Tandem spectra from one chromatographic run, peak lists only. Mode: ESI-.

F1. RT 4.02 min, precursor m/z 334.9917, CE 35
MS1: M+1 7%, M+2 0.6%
x: [68.9936,166.9911]
rel: [1.000,0.923]

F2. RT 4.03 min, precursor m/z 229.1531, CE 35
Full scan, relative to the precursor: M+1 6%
x: [61.9863,94.0726,100.0677,116.0692,130.0849,185.1635,186.1671,229.1534]
rel: [0.692,0.025,0.022,0.296,0.156,0.537,0.045,1.000]

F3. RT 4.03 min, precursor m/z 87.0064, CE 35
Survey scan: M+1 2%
x: [59.0117,75.8998,87.0065]
rel: [0.103,0.015,1.000]

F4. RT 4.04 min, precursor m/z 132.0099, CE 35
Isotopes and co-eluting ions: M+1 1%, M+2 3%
x: [56.9782,63.9425,71.0116,85.0634,87.0062,87.0429,88.0202,99.0065,115.9183,132.0101]
rel: [0.024,0.086,0.045,0.040,0.047,0.024,0.033,0.034,0.613,1.000]

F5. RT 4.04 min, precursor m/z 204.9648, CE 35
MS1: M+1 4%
x: [60.0306,186.0534]
rel: [0.602,1.000]

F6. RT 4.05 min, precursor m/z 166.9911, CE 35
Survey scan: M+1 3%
x: [68.9936,166.9911]
rel: [1.000,0.047]

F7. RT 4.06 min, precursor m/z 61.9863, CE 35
x: [60.9911,61.9863]
rel: [0.041,1.000]

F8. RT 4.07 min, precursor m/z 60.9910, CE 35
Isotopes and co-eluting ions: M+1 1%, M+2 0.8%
x: [60.9911,61.0184]
rel: [1.000,0.012]

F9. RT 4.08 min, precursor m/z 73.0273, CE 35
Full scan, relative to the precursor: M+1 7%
x: [57.0383,61.0461,73.0273]
rel: [0.007,0.008,1.000]

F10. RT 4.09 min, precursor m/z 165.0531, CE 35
x: [59.0116,72.0069,91.0532,121.0631,147.0427,148.0459,149.0068,165.0530]
rel: [0.021,0.389,0.038,0.044,1.000,0.198,0.060,0.103]

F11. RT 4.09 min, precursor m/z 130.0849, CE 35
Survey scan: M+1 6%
x: [65.0247,84.0792,88.0379,99.0064,130.0849]
rel: [0.009,0.009,0.047,0.017,1.000]

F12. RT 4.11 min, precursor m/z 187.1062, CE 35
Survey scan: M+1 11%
x: [73.0385,74.0225,88.0378,102.0536,116.0692,126.0900,130.0850,143.1165,144.1198,187.1063]
rel: [0.138,0.167,0.071,0.072,0.093,0.085,0.367,0.793,0.068,1.000]

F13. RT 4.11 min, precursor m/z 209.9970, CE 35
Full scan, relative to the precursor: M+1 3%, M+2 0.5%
x: [58.0278,68.9935,96.0066,113.0698,121.0273,151.0487,166.0518,166.9913,167.0802,189.8530]
rel: [0.094,0.532,0.305,0.142,1.000,0.682,0.098,0.376,0.430,0.090]

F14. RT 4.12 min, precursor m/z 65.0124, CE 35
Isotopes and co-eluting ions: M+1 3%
x: [63.9905,64.0046,65.0124]
rel: [0.008,0.016,1.000]

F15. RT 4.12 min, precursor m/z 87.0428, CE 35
x: [53.6663,54.5400,87.0429]
rel: [0.025,0.021,1.000]

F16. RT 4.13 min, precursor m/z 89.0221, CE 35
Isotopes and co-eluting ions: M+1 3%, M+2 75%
x: [69.9298,71.0116,87.0066,89.0221]
rel: [0.005,0.025,0.024,1.000]

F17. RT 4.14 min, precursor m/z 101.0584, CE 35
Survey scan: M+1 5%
x: [56.9937,57.0325,60.9909,101.0584]
rel: [0.138,0.032,0.054,1.000]

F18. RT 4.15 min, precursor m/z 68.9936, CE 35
x: [50.0016,68.9936]
rel: [0.008,1.000]

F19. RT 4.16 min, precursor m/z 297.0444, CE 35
x: [92.9992,149.0071,150.0070,223.0250,264.9821,265.9818,281.0133,282.0140,282.9922,297.0444]
rel: [0.038,1.000,0.059,0.044,0.566,0.100,0.289,0.054,0.099,0.955]

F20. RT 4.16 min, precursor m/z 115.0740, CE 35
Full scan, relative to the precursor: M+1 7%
x: [59.0118,70.0277,71.0117,71.0478,72.8909,83.0115,84.0149,98.0220,108.9298,115.0740]
rel: [0.013,0.011,0.148,0.010,0.005,0.250,0.007,0.008,0.007,1.000]

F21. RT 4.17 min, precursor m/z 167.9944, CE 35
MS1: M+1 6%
x: [68.9936,69.9969]
rel: [1.000,0.030]

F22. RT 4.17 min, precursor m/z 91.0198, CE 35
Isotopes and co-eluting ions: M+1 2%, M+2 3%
x: [59.9652,74.9885,75.9600,75.9882,91.0198]
rel: [0.055,1.000,0.082,0.036,0.369]

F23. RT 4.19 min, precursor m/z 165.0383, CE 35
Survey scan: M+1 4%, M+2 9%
x: [72.0069,74.9884,79.9551,92.9990,121.0267,147.0426,148.0460,149.0070,150.0067,165.0387]
rel: [0.163,0.065,0.111,0.045,0.032,0.563,0.104,1.000,0.103,0.229]

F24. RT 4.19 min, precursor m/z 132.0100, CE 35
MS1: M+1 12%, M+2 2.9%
x: [60.0344,63.9425,71.0116,73.0271,87.0064,87.0428,88.0381,115.0014,115.9182,132.0099]
rel: [0.062,0.047,0.250,0.097,0.117,0.049,1.000,0.258,0.547,0.565]

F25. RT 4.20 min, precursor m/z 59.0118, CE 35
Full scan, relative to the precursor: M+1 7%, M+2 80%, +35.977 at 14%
x: [57.9737,59.0118]
rel: [0.025,1.000]

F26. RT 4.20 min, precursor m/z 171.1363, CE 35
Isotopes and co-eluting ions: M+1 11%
x: [78.9568,96.9576,96.9672,103.0479,127.0483,127.0741,128.0774,171.1365]
rel: [0.171,0.029,0.018,0.006,0.007,0.062,0.006,1.000]

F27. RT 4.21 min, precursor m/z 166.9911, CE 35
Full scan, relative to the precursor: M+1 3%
x: [68.9936,166.9916]
rel: [1.000,0.060]

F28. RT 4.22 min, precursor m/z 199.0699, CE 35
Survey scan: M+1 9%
x: [82.0276,84.0432,88.0381,99.0540,126.0408,127.0488,127.0851,155.0801,156.0836,199.0700]
rel: [0.242,0.073,0.199,0.213,0.036,0.184,0.036,1.000,0.073,0.971]

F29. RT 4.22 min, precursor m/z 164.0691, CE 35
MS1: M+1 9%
x: [72.0069,74.9884,91.0197,92.9990,121.0273,147.0426,148.0464,149.0070,164.0692]
rel: [0.150,0.047,0.024,0.030,0.023,0.469,0.048,1.000,0.297]

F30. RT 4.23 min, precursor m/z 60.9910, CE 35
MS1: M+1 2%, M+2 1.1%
x: [60.9910]
rel: [1.000]

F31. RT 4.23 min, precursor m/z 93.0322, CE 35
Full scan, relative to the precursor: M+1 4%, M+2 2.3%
x: [65.0124,65.0376,65.9965,73.0093,74.9886,75.9882,76.9855,93.0323]
rel: [0.027,0.011,0.009,0.014,0.030,0.012,0.018,1.000]

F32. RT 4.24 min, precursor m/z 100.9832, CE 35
x: [56.9938,57.0325,60.9911]
rel: [1.000,0.031,0.340]

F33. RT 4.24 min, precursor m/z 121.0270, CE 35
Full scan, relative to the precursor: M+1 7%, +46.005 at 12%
x: [93.0322,94.0356,121.0271]
rel: [1.000,0.067,0.420]

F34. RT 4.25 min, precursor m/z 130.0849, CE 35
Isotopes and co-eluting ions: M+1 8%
x: [85.0272,87.0425,88.0382,128.0479,130.0849]
rel: [0.007,0.005,0.008,0.009,1.000]

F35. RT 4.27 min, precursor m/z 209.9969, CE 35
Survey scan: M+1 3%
x: [68.9935,121.0265,134.0396,142.9911,166.0520,166.9913,170.9847]
rel: [1.000,0.103,0.105,0.158,0.477,0.518,0.153]

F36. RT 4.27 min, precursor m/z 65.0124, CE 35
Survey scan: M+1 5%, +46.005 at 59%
x: [63.9905,64.0045,65.0124]
rel: [0.010,0.014,1.000]

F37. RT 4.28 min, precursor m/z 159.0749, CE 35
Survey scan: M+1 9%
x: [70.0276,72.0433,74.0225,87.0541,88.0381,98.0588,115.0853,116.0328,116.0889,159.0750]
rel: [0.046,0.050,0.056,0.122,0.750,0.106,0.489,0.031,0.042,1.000]

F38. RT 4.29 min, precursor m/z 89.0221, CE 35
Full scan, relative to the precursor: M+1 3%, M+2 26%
x: [57.0609,70.0493,71.0116,72.9908,83.9969,87.0066,87.0286,89.0221]
rel: [0.006,0.006,0.026,0.007,0.007,0.014,0.008,1.000]

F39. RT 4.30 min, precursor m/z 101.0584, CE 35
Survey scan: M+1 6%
x: [56.9938,57.0326,60.9910,101.0584]
rel: [0.241,0.008,0.078,1.000]

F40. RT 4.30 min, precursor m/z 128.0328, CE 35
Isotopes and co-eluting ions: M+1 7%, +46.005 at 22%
x: [56.9783,82.0276,83.9889,85.0271,128.0329]
rel: [0.005,0.014,0.008,0.028,1.000]

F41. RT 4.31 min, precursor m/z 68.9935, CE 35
x: [68.9936]
rel: [1.000]

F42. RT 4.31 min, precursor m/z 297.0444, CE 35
x: [74.9884,149.0071,150.0068,223.0259,264.9821,265.9819,281.0136,282.0151,282.9928,297.0445]
rel: [0.031,1.000,0.064,0.073,0.624,0.094,0.286,0.055,0.090,0.998]

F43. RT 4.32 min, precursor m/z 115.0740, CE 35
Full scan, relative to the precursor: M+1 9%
x: [59.0115,71.0117,74.0226,83.0115,115.0740]
rel: [0.009,0.126,0.011,0.255,1.000]

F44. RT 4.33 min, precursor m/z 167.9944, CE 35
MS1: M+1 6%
x: [68.9936,69.9969]
rel: [1.000,0.030]

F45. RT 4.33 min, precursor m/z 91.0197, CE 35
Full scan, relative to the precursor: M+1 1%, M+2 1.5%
x: [59.9653,74.9886,75.9600,75.9881,91.0198]
rel: [0.050,1.000,0.070,0.038,0.340]

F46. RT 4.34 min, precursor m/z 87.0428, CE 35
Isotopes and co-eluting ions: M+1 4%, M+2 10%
x: [58.9940,87.0429]
rel: [0.013,1.000]

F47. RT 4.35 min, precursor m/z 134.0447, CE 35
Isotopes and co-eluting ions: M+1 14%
x: [91.0482,92.0230,107.0339,108.0373,134.0448]
rel: [0.028,0.018,0.114,0.006,1.000]

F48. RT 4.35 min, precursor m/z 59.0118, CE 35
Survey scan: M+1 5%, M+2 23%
x: [57.9736,59.0118]
rel: [0.008,1.000]

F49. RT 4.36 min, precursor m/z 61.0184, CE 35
x: [60.9911,61.0185]
rel: [1.000,0.033]

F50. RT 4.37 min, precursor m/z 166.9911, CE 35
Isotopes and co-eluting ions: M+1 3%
x: [68.9936,166.9912]
rel: [1.000,0.055]

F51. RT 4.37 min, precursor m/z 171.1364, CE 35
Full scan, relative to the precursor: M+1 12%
x: [78.9568,96.9577,96.9673,100.0202,103.0481,127.0739,128.0149,128.0326,171.1365]
rel: [0.163,0.027,0.007,0.007,0.006,0.054,0.015,0.006,1.000]

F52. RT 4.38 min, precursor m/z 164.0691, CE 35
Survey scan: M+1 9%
x: [72.0069,74.9885,91.0199,92.9989,121.0271,147.0426,148.0459,149.0070,164.0692]
rel: [0.102,0.033,0.031,0.045,0.034,0.327,0.030,1.000,0.184]

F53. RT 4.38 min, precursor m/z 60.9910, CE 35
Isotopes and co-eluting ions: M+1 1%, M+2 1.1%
x: [59.9835,60.9910,61.0185]
rel: [0.006,1.000,0.035]

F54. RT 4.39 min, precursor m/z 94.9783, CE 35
x: [76.9678,77.9673,79.9374,79.9551,94.9783]
rel: [0.645,0.022,0.026,0.101,1.000]

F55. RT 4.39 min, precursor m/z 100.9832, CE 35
x: [56.9938,57.0324,60.9910]
rel: [1.000,0.024,0.307]

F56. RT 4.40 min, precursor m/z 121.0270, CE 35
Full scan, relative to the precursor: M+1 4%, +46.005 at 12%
x: [93.0323,94.0355,121.0271]
rel: [1.000,0.057,0.491]

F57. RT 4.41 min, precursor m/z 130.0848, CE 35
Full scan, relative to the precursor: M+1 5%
x: [86.0045,87.0427,88.0378,115.9184,130.0849]
rel: [0.008,0.009,0.006,0.007,1.000]

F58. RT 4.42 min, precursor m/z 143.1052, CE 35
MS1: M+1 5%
x: [59.0116,78.9977,82.0274,83.0115,99.0426,99.0521,99.9233,100.0207,100.9233,143.1052]
rel: [0.010,0.008,0.031,0.007,0.032,0.029,0.011,0.011,0.017,1.000]

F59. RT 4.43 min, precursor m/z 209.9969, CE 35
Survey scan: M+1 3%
x: [56.9257,68.9935,71.9958,121.0273,166.0519,166.0688,166.9902]
rel: [0.126,1.000,0.136,0.208,0.319,0.143,0.230]

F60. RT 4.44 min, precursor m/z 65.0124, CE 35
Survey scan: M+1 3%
x: [63.9905,64.0046,65.0124]
rel: [0.015,0.019,1.000]

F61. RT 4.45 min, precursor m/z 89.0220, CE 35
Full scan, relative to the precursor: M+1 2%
x: [54.5577,57.4203,60.9910,87.0066,89.0221]
rel: [0.010,0.011,0.016,0.013,1.000]

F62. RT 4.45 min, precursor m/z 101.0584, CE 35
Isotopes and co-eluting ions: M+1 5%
x: [56.9938,57.0324,60.9911,61.9862,101.0584]
rel: [0.193,0.007,0.075,0.007,1.000]

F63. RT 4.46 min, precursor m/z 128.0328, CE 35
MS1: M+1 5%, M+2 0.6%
x: [82.0275,84.0430,128.0329]
rel: [0.026,0.006,1.000]

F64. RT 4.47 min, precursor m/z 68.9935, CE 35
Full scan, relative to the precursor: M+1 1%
x: [50.0017,68.9936]
rel: [0.006,1.000]

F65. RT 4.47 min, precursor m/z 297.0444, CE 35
x: [146.0432,149.0070,150.0063,223.0250,264.9821,265.9818,281.0132,282.0147,282.9926,297.0443]
rel: [0.038,0.971,0.064,0.049,0.589,0.104,0.302,0.057,0.110,1.000]

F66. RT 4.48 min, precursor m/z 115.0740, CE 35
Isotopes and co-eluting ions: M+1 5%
x: [59.0116,71.0116,71.0480,73.9808,74.0224,83.0116,115.0740]
rel: [0.016,0.155,0.009,0.017,0.036,0.249,1.000]

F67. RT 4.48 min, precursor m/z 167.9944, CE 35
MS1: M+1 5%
x: [68.9936,69.9969]
rel: [1.000,0.030]

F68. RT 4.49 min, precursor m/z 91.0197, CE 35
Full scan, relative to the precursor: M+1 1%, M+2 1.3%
x: [59.9652,74.9885,75.9600,75.9882,91.0198]
rel: [0.055,1.000,0.062,0.054,0.335]

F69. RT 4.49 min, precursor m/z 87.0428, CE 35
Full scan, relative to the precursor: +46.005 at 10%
x: [58.9937,75.0903,87.0428]
rel: [0.008,0.006,1.000]

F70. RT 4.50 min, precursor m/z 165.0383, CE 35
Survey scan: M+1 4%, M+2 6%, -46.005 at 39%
x: [72.0069,74.9885,79.9551,91.0199,92.9989,147.0427,148.0461,149.0071,150.0069,165.0383]
rel: [0.121,0.047,0.121,0.028,0.054,0.352,0.075,1.000,0.110,0.200]

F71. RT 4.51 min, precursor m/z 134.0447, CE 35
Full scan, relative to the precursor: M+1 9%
x: [91.0479,92.0230,107.0339,134.0447]
rel: [0.016,0.022,0.109,1.000]

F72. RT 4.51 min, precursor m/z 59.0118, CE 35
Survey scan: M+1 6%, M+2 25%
x: [59.0118]
rel: [1.000]

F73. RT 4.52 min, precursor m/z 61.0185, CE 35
x: [60.9910,61.0185]
rel: [1.000,0.032]

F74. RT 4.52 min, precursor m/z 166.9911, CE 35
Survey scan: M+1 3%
x: [68.9936,166.9911]
rel: [1.000,0.064]

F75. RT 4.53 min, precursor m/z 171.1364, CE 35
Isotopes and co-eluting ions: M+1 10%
x: [78.9568,96.9576,96.9672,102.9659,127.0741,171.1365]
rel: [0.146,0.029,0.013,0.011,0.069,1.000]

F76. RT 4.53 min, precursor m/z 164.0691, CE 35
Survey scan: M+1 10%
x: [72.0069,74.9884,91.0198,92.9990,121.0273,147.0426,148.0460,149.0070,164.0691]
rel: [0.277,0.034,0.032,0.036,0.027,0.909,0.092,1.000,0.513]

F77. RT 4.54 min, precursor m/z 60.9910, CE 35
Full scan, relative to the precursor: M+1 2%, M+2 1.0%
x: [60.9911,61.0184]
rel: [1.000,0.019]

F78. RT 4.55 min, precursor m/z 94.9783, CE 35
x: [76.9678,77.9673,79.9551,94.9783]
rel: [0.602,0.027,0.059,1.000]

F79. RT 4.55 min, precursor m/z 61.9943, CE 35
x: [60.9910,61.9863]
rel: [0.175,1.000]

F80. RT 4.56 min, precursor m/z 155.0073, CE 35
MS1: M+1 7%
x: [80.9629,111.0176,112.0210]
rel: [0.021,1.000,0.106]

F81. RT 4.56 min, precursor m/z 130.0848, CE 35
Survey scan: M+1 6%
x: [72.0067,87.0427,100.0017,130.0849]
rel: [0.017,0.009,0.087,1.000]

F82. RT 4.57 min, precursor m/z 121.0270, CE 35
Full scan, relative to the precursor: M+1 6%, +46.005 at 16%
x: [93.0323,94.0355,121.0271]
rel: [1.000,0.051,0.470]

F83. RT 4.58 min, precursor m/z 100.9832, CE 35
x: [56.9938,60.9911,61.9862]
rel: [1.000,0.321,0.046]

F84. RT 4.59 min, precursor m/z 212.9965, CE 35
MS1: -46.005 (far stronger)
x: [61.9863,63.9602,64.9681,68.9935,128.0328,140.9990,146.0951,148.1105,156.0094,166.9910]
rel: [0.829,0.459,0.760,1.000,0.429,0.379,0.358,0.627,0.158,0.505]

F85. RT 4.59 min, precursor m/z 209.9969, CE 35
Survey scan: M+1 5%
x: [57.0282,60.0314,61.0938,68.9935,104.9939,116.8470,121.0269,130.1740,166.0522,166.9910]
rel: [0.113,0.127,0.115,1.000,0.122,0.132,0.156,0.138,0.540,0.239]

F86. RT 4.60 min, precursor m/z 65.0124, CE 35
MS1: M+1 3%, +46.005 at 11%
x: [63.9905,64.0046,65.0124]
rel: [0.031,0.018,1.000]

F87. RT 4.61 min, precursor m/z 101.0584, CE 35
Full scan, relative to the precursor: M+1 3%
x: [56.9937,57.0324,60.9910,61.9862,101.0584]
rel: [0.212,0.005,0.086,0.009,1.000]

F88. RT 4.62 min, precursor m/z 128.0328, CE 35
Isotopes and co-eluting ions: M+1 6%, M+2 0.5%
x: [82.0276,84.0430,128.0329]
rel: [0.018,0.007,1.000]

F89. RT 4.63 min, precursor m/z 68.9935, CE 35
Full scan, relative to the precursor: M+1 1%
x: [50.0017,68.9936]
rel: [0.006,1.000]

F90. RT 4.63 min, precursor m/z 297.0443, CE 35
x: [146.0431,149.0071,150.0064,223.0265,264.9819,265.9822,281.0135,282.0134,282.9924,297.0445]
rel: [0.051,0.947,0.068,0.047,0.596,0.092,0.274,0.046,0.094,1.000]

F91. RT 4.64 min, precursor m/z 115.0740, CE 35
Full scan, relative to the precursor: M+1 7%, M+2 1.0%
x: [59.0118,68.9199,71.0117,79.9062,83.0116,94.8801,108.8704,115.0740]
rel: [0.009,0.007,0.155,0.007,0.229,0.009,0.007,1.000]

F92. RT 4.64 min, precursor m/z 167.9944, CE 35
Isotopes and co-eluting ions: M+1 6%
x: [68.9936,69.9969]
rel: [1.000,0.030]

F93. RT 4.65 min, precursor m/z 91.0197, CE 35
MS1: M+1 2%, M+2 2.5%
x: [59.9653,74.9885,75.9600,75.9881,91.0197]
rel: [0.047,1.000,0.056,0.041,0.306]

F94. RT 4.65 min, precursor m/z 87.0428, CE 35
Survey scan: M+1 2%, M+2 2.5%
x: [78.9084,87.0428]
rel: [0.008,1.000]

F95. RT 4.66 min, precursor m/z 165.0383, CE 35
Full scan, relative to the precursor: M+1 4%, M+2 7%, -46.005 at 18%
x: [72.0069,74.9884,79.9551,91.0197,92.9989,147.0426,148.0460,149.0070,150.0071,165.0383]
rel: [0.300,0.039,0.096,0.029,0.049,0.876,0.165,1.000,0.110,0.216]

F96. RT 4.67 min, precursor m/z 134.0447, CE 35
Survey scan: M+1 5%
x: [75.0063,88.9500,90.0448,91.0482,92.0231,107.0340,116.9184,117.0274,118.0112,134.0448]
rel: [0.005,0.006,0.025,0.088,0.018,0.122,0.014,0.006,0.024,1.000]

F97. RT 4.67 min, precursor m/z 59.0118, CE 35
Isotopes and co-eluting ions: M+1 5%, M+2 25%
x: [57.9736,59.0118]
rel: [0.011,1.000]

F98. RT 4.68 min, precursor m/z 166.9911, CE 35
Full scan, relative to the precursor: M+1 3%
x: [68.9936,166.9912]
rel: [1.000,0.063]

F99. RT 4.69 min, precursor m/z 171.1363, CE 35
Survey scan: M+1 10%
x: [78.9567,96.9578,103.0477,127.0740,152.9657,171.1365]
rel: [0.125,0.034,0.006,0.066,0.020,1.000]

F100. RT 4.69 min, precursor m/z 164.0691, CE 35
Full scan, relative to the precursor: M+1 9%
x: [72.0069,74.9884,91.0528,147.0426,148.0461,149.0070,164.0692]
rel: [0.341,0.028,0.023,1.000,0.103,0.571,0.531]

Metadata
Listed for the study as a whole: Human (Intestinal bacteria), Mouse (Intestinal bacteria), Bacteroides (B.fragilis and B.thetaiotaomicron)
Acquired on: Thermo Q-Exactive HF
Study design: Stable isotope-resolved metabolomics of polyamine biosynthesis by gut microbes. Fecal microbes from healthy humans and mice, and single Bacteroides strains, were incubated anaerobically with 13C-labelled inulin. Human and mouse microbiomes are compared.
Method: HILIC-HRMS
Treatment: 13C-labelled inulin tracer
Time: 24 h
Material: microbial cells
Data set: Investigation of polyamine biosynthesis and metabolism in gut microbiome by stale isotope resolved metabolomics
